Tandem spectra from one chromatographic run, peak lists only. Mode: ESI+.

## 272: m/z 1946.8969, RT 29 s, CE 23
1914.1240 (90), 1609.1038 (100), 1549.7985 (79), 1410.8239 (78), 694.8519 (72),
557.6474 (78), 445.0610 (83), 251.9098 (85), 159.4243 (75)

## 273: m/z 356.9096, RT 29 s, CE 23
318.8378 (49), 287.0067 (100), 281.1920 (42), 247.8317 (47), 93.1069 (45),
73.0467 (45), 68.0105 (48)

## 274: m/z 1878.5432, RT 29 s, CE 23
545.1669 (79), 440.2558 (67), 387.1995 (100), 318.6833 (70), 272.9644 (68),
249.0174 (61), 223.1867 (65), 209.8806 (64)

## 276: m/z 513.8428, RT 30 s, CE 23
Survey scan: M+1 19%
468.5352 (87), 289.6695 (89), 244.5467 (80), 234.1767 (99), 106.7772 (100),
103.1637 (86), 81.4069 (94), 61.7812 (91), 57.8355 (79), 56.5697 (76)

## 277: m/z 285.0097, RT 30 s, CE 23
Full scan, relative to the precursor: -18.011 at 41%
194.1030 (86), 131.9305 (100), 100.8633 (99), 74.9970 (91)

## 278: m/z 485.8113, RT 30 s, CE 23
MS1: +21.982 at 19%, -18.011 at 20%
291.6496 (83), 96.4090 (96), 85.0845 (100), 71.3769 (95), 70.4138 (89),
68.2982 (82)

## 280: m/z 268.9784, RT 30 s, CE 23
187.5678 (88), 181.9571 (74), 168.1114 (100), 145.4766 (72), 137.3623 (72),
92.3467 (71), 78.5758 (78), 73.1865 (77), 59.3816 (94), 55.4964 (95)

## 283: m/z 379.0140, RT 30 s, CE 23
279.1032 (93), 143.0547 (100), 135.9159 (97), 121.1237 (83), 96.9304 (87),
54.9515 (79)

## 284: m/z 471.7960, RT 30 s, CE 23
269.7159 (100), 115.8957 (99), 107.8490 (91)

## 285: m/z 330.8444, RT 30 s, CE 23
291.7245 (53), 202.0888 (100), 202.0657 (87), 155.0963 (50), 130.1576 (58),
61.0313 (57)

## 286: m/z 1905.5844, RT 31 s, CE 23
998.6613 (94), 662.8359 (90), 295.6833 (94), 282.2966 (87), 226.0670 (100),
189.8043 (87)

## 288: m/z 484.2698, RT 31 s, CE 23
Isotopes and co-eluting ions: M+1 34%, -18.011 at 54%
484.2761 (100), 376.4642 (62), 241.9559 (66), 175.1482 (73), 166.8418 (58),
163.1526 (49), 139.1301 (56), 69.9469 (56)

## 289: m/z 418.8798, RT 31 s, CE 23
262.3951 (81), 247.3950 (94), 238.7491 (92), 179.8489 (92), 177.9489 (100),
88.5139 (99), 63.6769 (99), 57.2746 (91)

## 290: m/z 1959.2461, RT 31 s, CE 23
675.9013 (95), 669.2525 (100), 631.2575 (85), 578.8336 (95), 544.8984 (90),
396.5870 (99), 384.3239 (85), 170.9991 (95), 155.1784 (91)

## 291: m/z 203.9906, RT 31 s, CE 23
203.9907 (100), 201.1266 (12), 171.2169 (12), 88.9782 (14), 58.9980 (13),
47.9163 (17)

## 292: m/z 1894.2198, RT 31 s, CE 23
1503.2104 (88), 983.9365 (94), 950.1259 (94), 894.6334 (83), 829.3592 (100),
773.5213 (89), 491.4893 (79), 425.5185 (95), 207.2653 (82), 174.1446 (76)

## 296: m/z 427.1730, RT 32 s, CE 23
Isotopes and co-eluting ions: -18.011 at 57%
427.1721 (100), 236.7358 (24), 202.1937 (26), 177.1961 (25), 134.9857 (21)

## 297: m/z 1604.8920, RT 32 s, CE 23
1040.7640 (95), 1038.2909 (100), 1010.6749 (85), 588.5043 (84), 294.7175 (80),
257.6252 (90), 163.0701 (94)

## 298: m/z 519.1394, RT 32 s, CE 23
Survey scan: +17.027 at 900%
504.1802 (74), 190.4289 (75), 148.7370 (77), 137.1895 (77), 131.4288 (77),
129.4155 (100), 121.9971 (73), 100.2932 (91), 77.5883 (81), 66.9164 (80)

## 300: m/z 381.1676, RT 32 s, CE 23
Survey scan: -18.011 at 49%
381.1670 (100), 320.0848 (7), 195.2440 (8), 122.0397 (7), 63.8990 (9)

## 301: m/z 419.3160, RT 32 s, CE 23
350.8933 (82), 251.0400 (89), 212.9073 (78), 201.0700 (81), 170.7970 (74),
79.9245 (100), 60.0867 (81)

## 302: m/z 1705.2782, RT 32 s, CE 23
1640.6293 (100), 721.3622 (85), 585.6080 (94), 313.3895 (97), 247.1996 (93),
190.0535 (89), 173.0571 (92)

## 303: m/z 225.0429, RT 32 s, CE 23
225.0430 (100), 212.2068 (25), 207.9122 (22), 88.9779 (35)

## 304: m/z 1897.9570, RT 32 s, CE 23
311.8245 (83), 242.2040 (97), 230.7771 (92), 226.6988 (94), 196.1438 (79),
174.1198 (86), 157.8003 (100)

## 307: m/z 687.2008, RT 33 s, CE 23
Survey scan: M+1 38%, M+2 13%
494.0004 (21), 432.0864 (100), 431.0874 (58), 430.0882 (53), 429.0909 (28),
416.9395 (20), 361.0273 (20), 358.0662 (24), 356.0704 (39), 355.0692 (25)

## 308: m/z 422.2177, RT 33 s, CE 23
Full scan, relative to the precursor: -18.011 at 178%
354.8636 (100), 259.0214 (94), 103.1335 (95), 100.0227 (96)

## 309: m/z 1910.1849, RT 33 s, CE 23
852.5257 (100), 820.6643 (80), 811.0137 (86), 760.0482 (90), 718.4642 (80),
675.9874 (81), 414.6181 (82), 390.9206 (88), 298.3307 (84), 217.9474 (79)

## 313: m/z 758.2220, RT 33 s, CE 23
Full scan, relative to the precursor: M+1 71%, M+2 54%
503.1081 (53), 429.0886 (60), 415.0372 (41), 359.0284 (38), 355.0700 (38),
299.0617 (100), 281.0504 (31), 239.0951 (15), 225.0436 (14), 221.0845 (15)

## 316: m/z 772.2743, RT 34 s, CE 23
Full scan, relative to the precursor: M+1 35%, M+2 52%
655.4931 (74), 584.0167 (100), 338.9790 (70), 239.0950 (97), 234.9306 (73),
203.7653 (69), 169.1443 (83), 135.0132 (75), 127.0082 (83), 80.9480 (82)

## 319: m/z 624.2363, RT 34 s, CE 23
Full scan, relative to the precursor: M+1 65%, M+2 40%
441.6764 (79), 347.8617 (68), 295.1038 (100), 239.0950 (80), 231.9781 (68),
219.2727 (67), 192.0402 (58)

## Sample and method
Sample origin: Homo sapiens
Mass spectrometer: Thermo Orbitrap Exploris 240
Time: 72 hours post infection
Strain: HFF-hTERT fibroblasts
Material: cultured fibroblast cells
Treatment: mock infection
Run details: chromatography: Reversed phase; Phenomenex Kinetex C18 (100 x 2.1mm,2.6um); sample source: Primary human fibroblast cells (HFF)
Dataset: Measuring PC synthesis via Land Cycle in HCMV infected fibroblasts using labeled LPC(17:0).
